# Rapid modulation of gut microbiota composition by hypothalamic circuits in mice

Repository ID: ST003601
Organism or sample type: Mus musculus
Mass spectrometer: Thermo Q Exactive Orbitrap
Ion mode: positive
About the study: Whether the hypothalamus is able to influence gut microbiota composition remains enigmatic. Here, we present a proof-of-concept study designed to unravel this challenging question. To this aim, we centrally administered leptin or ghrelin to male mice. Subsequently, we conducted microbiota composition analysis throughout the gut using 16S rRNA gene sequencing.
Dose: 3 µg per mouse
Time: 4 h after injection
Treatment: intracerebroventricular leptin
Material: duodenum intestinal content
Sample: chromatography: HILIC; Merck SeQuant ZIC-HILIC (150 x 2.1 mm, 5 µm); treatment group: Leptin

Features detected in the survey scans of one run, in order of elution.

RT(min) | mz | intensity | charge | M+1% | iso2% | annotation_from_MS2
6.03 | 83.060 | 9.5e7 | - | - | - |
6.03 | 142.123 | 2.6e6 | 1 | 8 | - | C8H16NO+
6.08 | 300.289 | 7.5e6 | 1 | 19 | - |
6.14 | 156.138 | 5.4e6 | 1 | 9 | - |
6.19 | 81.045 | 1.0e7 | 1 | 5 | - |
6.25 | 531.310 | 2.7e7 | 1 | 31 | - |
6.25 | 514.283 | 6.4e6 | 1 | 26 | - |
6.30 | 160.133 | 1.0e7 | - | - | - | C8H18NO2+
6.30 | 74.096 | 2.6e6 | 1 | 4 | - |
6.36 | 230.175 | 1.7e6 | 1 | 12 | - | C12H24NO3+
6.41 | 480.277 | 3.1e6 | 1 | 31 | 3 |
6.41 | 144.982 | 1.8e6 | 1 | 4 | 43 |
6.47 | 83.060 | 1.3e8 | - | - | - |
6.47 | 116.107 | 5.6e7 | 1 | 6 | - | C6H14NO+
6.47 | 128.107 | 9.8e6 | 1 | 8 | - |
6.47 | 776.558 | 2.8e6 | 1 | 49 | 19 |
6.47 | 224.095 | 2.5e6 | 1 | 12 | - | C8H18NO4S+
6.47 | 114.066 | 2.0e6 | - | - | - |
6.52 | 748.526 | 2.8e6 | 1 | 47 | - |
6.52 | 724.527 | 2.2e6 | 1 | 40 | - | C41H75NO7P+
6.52 | 752.558 | 1.9e6 | 1 | 49 | - | C43H79NO7P+
6.52 | 440.337 | 1.9e6 | 1 | 26 | - | CAR 18:2;O, C25H45NO5 [M+H]+
6.58 | 246.170 | 3.5e6 | - | - | - |
6.58 | 792.553 | 1.9e6 | 1 | 50 | 18 | PE 40:6, C45H78NO8P [M+H]+
6.64 | 768.553 | 9.6e6 | 1 | 46 | 12 |
6.69 | 740.521 | 3.2e6 | 1 | 45 | - | PE 36:4, C41H74NO8P [M+H]+
6.75 | 744.553 | 1.1e7 | 1 | 43 | 11 | C41H79NO8P+
6.75 | 742.537 | 2.4e6 | 1 | 50 | - |
6.80 | 232.154 | 7.4e6 | 1 | 11 | - | C11H22NO4+
6.80 | 716.521 | 3.0e6 | 1 | 42 | 14 | PE 34:2, C39H74NO8P [M+H]+
6.91 | 84.081 | 3.8e6 | 1 | 6 | - |
6.91 | 245.186 | 3.2e6 | 1 | 13 | - |
7.07 | 83.060 | 1.8e8 | 1 | 5 | - |
7.07 | 533.325 | 8.6e7 | 1 | 30 | 4 |
7.07 | 516.299 | 1.9e7 | 1 | 28 | 3 | C26H46NO7S+
7.07 | 498.288 | 3.9e6 | 1 | 30 | 3 | C26H44NO6S+
7.07 | 61.040 | 2.1e6 | - | - | - |
7.07 | 116.107 | 1.7e6 | - | - | - | C6H14NO+
7.23 | 160.133 | 2.0e7 | 1 | 8 | - | C8H18NO2+
7.23 | 231.170 | 3.7e6 | 1 | 11 | - |
7.23 | 229.154 | 3.3e6 | - | - | - | C11H21N2O3+
7.29 | 102.066 | 2.6e6 | - | - | - | C3H8N3O+
7.40 | 137.046 | 9.9e7 | 1 | 5 | - |
7.40 | 269.088 | 8.4e7 | 1 | 11 | - |
7.40 | 84.081 | 3.5e6 | - | - | - |
7.40 | 311.159 | 2.7e6 | 1 | 15 | - |
7.40 | 497.133 | 1.9e6 | - | - | - |
7.45 | 83.060 | 1.7e8 | - | - | - |
7.45 | 160.133 | 1.2e8 | 1 | 8 | - |
7.45 | 81.045 | 1.6e7 | 1 | 5 | 3 |
7.45 | 114.066 | 2.5e6 | - | - | - |
7.45 | 100.076 | 2.2e6 | 1 | 6 | - |
7.51 | 493.280 | 3.5e6 | 1 | 33 | - | C28H37N4O4+
7.51 | 102.091 | 1.8e6 | - | - | - |
7.56 | 95.060 | 6.9e6 | - | - | - | C5H7N2+
7.56 | 204.115 | 6.0e6 | 1 | 7 | - |
7.56 | 549.320 | 4.5e6 | 1 | 35 | - |
7.56 | 205.121 | 2.8e6 | - | - | - |
7.56 | 90.091 | 1.8e6 | - | - | - | C4H12NO+
7.56 | 145.049 | 1.7e6 | 1 | 9 | - |
7.61 | 204.123 | 9.1e8 | 1 | 10 | 1 | Acetylcarnitine, C9H17NO4 [M+H]+
7.61 | 81.045 | 1.6e7 | - | - | - |
7.61 | 466.329 | 4.1e6 | - | - | - |
7.61 | 85.028 | 3.8e6 | 1 | 6 | - |
7.61 | 502.292 | 3.5e6 | - | - | - |
7.61 | 526.292 | 2.1e6 | - | - | - | LPE 22:6, C27H44NO7P [M+H]+
7.61 | 123.055 | 2.0e6 | 1 | 8 | - | Nicotinamide, C6H6N2O [M+H]+
7.67 | 438.297 | 6.2e6 | - | - | - |
7.67 | 95.060 | 5.5e6 | - | - | - | C5H7N2+
7.67 | 204.110 | 2.0e6 | 1 | 23 | - |
7.67 | 72.081 | 1.7e6 | - | - | - |
7.72 | 60.081 | 8.9e6 | 1 | 5 | - |
7.72 | 84.064 | 8.1e6 | - | - | - |
7.72 | 478.293 | 4.9e6 | - | - | - |
7.72 | 144.982 | 2.7e6 | - | - | - |
7.72 | 105.109 | 2.3e6 | - | - | - |
7.72 | 130.123 | 2.0e6 | - | - | - |
7.78 | 482.325 | 2.6e7 | 1 | 23 | - |
7.78 | 480.310 | 4.1e6 | 1 | 24 | - | LPE 18:1, C23H46NO7P [M+H]+
7.78 | 188.128 | 2.9e6 | - | - | - | C9H18NO3+
7.78 | 130.086 | 2.1e6 | - | - | - |
7.83 | 454.294 | 1.2e7 | - | - | - | LPE 16:0, C21H44NO7P [M+H]+
7.88 | 104.107 | 1.3e9 | 1 | 0 | - |
7.94 | 104.111 | 1.0e7 | - | - | - |
7.94 | 104.103 | 8.9e6 | 1 | 9 | 4 |
7.94 | 104.110 | 5.9e6 | - | - | - |
7.94 | 104.102 | 4.3e6 | - | - | - |
7.94 | 104.101 | 1.8e6 | - | - | - |
7.99 | 104.107 | 1.5e9 | 1 | 0 | - |
7.99 | 105.110 | 8.8e7 | 1 | 2 | - |
7.99 | 207.207 | 1.1e7 | 1 | 10 | - |
7.99 | 173.128 | 2.2e6 | - | - | - | C8H17N2O2+
7.99 | 61.040 | 1.9e6 | - | - | - |
7.99 | 116.107 | 1.8e6 | - | - | - | C6H14NO+
8.05 | 104.104 | 1.4e7 | 1 | 6 | 24 |
8.05 | 834.603 | 3.0e6 | - | - | - |
8.05 | 104.099 | 2.2e6 | - | - | - |
8.15 | 83.060 | 1.2e8 | - | - | - |
8.15 | 782.569 | 8.7e7 | 1 | 48 | - |
8.15 | 806.570 | 1.3e7 | - | - | - | PC 38:6, C46H80NO8P [M+H]+
8.15 | 780.553 | 4.0e6 | - | - | - | C44H79NO8P+
8.15 | 146.118 | 2.2e6 | - | - | - | C7H16NO2+
8.21 | 812.611 | 4.0e6 | 1 | 35 | - | PC 38:3, C46H86NO8P [M+H]+
8.21 | 302.207 | 2.2e6 | 1 | 12 | - |
8.27 | 166.086 | 9.3e7 | 1 | 0 | - |
8.27 | 756.553 | 7.5e6 | 1 | 45 | - | PC 34:3, C42H78NO8P [M+H]+
8.32 | 758.569 | 8.6e7 | 1 | 47 | 29 | PC 34:2, C42H80NO8P [M+H]+
8.32 | 786.600 | 4.4e7 | 1 | 46 | 15 | PC 36:2, C44H84NO8P [M+H]+
8.32 | 120.081 | 3.5e7 | 1 | 9 | - | C8H10N+
8.32 | 167.089 | 2.0e7 | - | - | - |
8.32 | 176.113 | 1.7e7 | - | - | - |
8.38 | 732.553 | 1.7e6 | 1 | 40 | - |
8.43 | 734.568 | 3.9e6 | - | - | - |
8.43 | 182.030 | 3.0e6 | - | - | - | C5H12NO2S2+
8.43 | 174.112 | 1.8e6 | - | - | - | C8H16NO3+
8.49 | 204.123 | 1.0e8 | 1 | 10 | 1 | Acetylcarnitine, C9H17NO4 [M+H]+
8.49 | 114.066 | 8.0e7 | - | - | - |
8.49 | 139.119 | 2.2e7 | - | - | - |
8.49 | 240.102 | 9.8e6 | 1 | 16 | - | C15H14NO2+
8.49 | 332.217 | 2.7e6 | 1 | 16 | - |
8.49 | 326.207 | 1.7e6 | 1 | 16 | - |
8.54 | 132.102 | 1.4e9 | 1 | 1 | - | C6H14NO2+
8.54 | 133.105 | 9.0e7 | 1 | 3 | - |
8.54 | 104.107 | 6.7e7 | 1 | 0 | - |
8.54 | 138.116 | 4.1e6 | - | - | - |
8.54 | 159.113 | 3.9e6 | 1 | 9 | - | C7H15N2O2+
8.54 | 105.110 | 3.6e6 | - | - | - |
8.54 | 92.110 | 3.3e6 | - | - | - |
8.54 | 373.244 | 2.8e6 | 1 | 20 | - |
8.54 | 263.138 | 2.5e6 | 1 | 15 | - |
8.54 | 87.100 | 2.5e6 | - | - | - |
8.59 | 83.060 | 1.2e8 | 1 | 0 | - |
8.59 | 81.045 | 1.8e7 | 1 | 4 | - | C4H5N2+
8.59 | 132.107 | 5.6e6 | - | - | - |
8.59 | 237.123 | 3.3e6 | - | - | - | C12H17N2O3+
8.59 | 288.191 | 3.1e6 | 1 | 16 | - | C13H26N3O4+
8.59 | 366.202 | 2.4e6 | 1 | 21 | - |
8.59 | 160.133 | 2.1e6 | - | - | - | C8H18NO2+
8.59 | 132.060 | 1.9e6 | - | - | - |
8.65 | 146.117 | 5.2e6 | - | - | - | C7H16NO2+
8.65 | 555.309 | 3.0e6 | 1 | 30 | - |
8.65 | 161.092 | 2.9e6 | - | - | - |
8.65 | 276.180 | 2.5e6 | - | - | - | CAR 6:0;O, C13H25NO5 [M+H]+
8.65 | 533.325 | 2.0e6 | 1 | 28 | 5 |
8.70 | 203.139 | 2.1e7 | 1 | 9 | - | C9H19N2O3+
8.70 | 229.154 | 4.5e6 | 1 | 11 | - |
8.76 | 132.102 | 6.8e8 | 1 | 2 | - | C6H14NO2+
8.76 | 703.574 | 9.3e7 | 1 | 43 | - |
8.76 | 86.096 | 2.4e7 | - | - | - | C5H12N+
8.76 | 130.086 | 1.5e7 | 1 | 6 | 7 |
8.76 | 262.164 | 1.0e7 | - | - | - | CAR 5:0;O, C12H23NO5 [M+H]+
8.76 | 312.191 | 3.6e6 | 1 | 17 | - | C15H26N3O4+
8.76 | 92.110 | 3.3e6 | - | - | - |
8.76 | 701.558 | 2.3e6 | 1 | 40 | - | SM 34:2;O2, C39H77N2O6P [M+H]+
8.76 | 345.213 | 1.9e6 | - | - | - |
8.81 | 95.060 | 7.4e6 | - | - | - | C5H7N2+
8.81 | 689.558 | 7.1e6 | 1 | 44 | - |
8.81 | 84.064 | 5.9e6 | - | - | - |
8.87 | 205.097 | 9.8e7 | - | - | - | Tryptophan, C11H12N2O2 [M+H]+
8.87 | 544.339 | 1.8e7 | 1 | 29 | - | LPC 20:4, C28H50NO7P [M+H]+
8.87 | 90.091 | 1.4e7 | 1 | 5 | - |
8.87 | 146.117 | 1.2e7 | 1 | 7 | - | C7H16NO2+
8.87 | 116.107 | 1.1e7 | 1 | 6 | - | C6H14NO+
8.87 | 237.123 | 2.9e6 | - | - | - |
8.87 | 189.074 | 2.6e6 | - | - | - |
8.87 | 233.149 | 2.0e6 | - | - | - |
8.92 | 248.149 | 4.8e7 | 1 | 12 | - | CAR 4:0;O, C11H21NO5 [M+H]+
8.92 | 284.098 | 8.5e6 | - | - | - | C10H14N5O5+
8.92 | 480.344 | 3.3e6 | - | - | - | C24H51NO6P+
8.92 | 152.057 | 3.0e6 | - | - | - | C5H6N5O+
8.97 | 520.340 | 4.0e7 | 1 | 29 | - |
8.97 | 103.087 | 7.6e6 | - | - | - | C4H11N2O+
8.97 | 105.110 | 2.6e6 | - | - | - |
8.97 | 172.097 | 2.4e6 | - | - | - |
9.03 | 524.371 | 8.0e7 | 1 | 29 | - | LPC 18:0, C26H54NO7P [M+H]+
9.03 | 522.356 | 1.4e7 | 1 | 27 | - |
9.08 | 496.340 | 2.4e8 | 1 | 27 | 5 | LPC 16:0, C24H50NO7P [M+H]+
9.08 | 83.060 | 1.2e8 | 1 | 0 | - |
9.08 | 118.086 | 1.6e7 | 1 | 6 | - |
9.08 | 613.281 | 1.3e7 | 1 | 30 | 8 |
9.08 | 518.324 | 2.0e6 | 1 | 30 | - |
9.14 | 150.058 | 1.3e8 | 1 | 6 | 4 | Methionine, C5H11NO2S [M+H]+
9.14 | 120.102 | 4.6e7 | 1 | 8 | 1 |
9.14 | 156.072 | 2.7e7 | - | - | - |
9.14 | 494.324 | 8.1e6 | 1 | 26 | - |
9.14 | 162.076 | 3.7e6 | 1 | 6 | - | Glutamic acid gamma methyl ester, C6H11NO4 [M+H]+
9.19 | 102.091 | 3.1e6 | 1 | 5 | - |
9.19 | 482.360 | 2.1e6 | - | - | - |
9.24 | 141.066 | 4.1e6 | - | - | - |
9.30 | 198.097 | 2.5e6 | - | - | - |
9.35 | 244.093 | 1.2e7 | - | - | - |
9.35 | 112.051 | 6.3e6 | - | - | - |
9.41 | 202.118 | 3.3e6 | 1 | 9 | - | C8H16N3O3+
9.41 | 261.144 | 2.3e6 | 1 | 11 | - | C11H21N2O5+
9.46 | 146.092 | 1.0e8 | - | - | - | 4-guanidinobutanoic acid, C5H11N3O2 [M+H]+
9.46 | 81.045 | 1.9e7 | - | - | - |
9.46 | 189.123 | 1.4e7 | 1 | 9 | 1 | C8H17N2O3+
9.46 | 334.185 | 3.4e6 | 1 | 17 | - |
9.46 | 114.091 | 2.4e6 | 1 | 7 | - | C6H12NO+
9.52 | 104.107 | 9.1e6 | 1 | 5 | - |
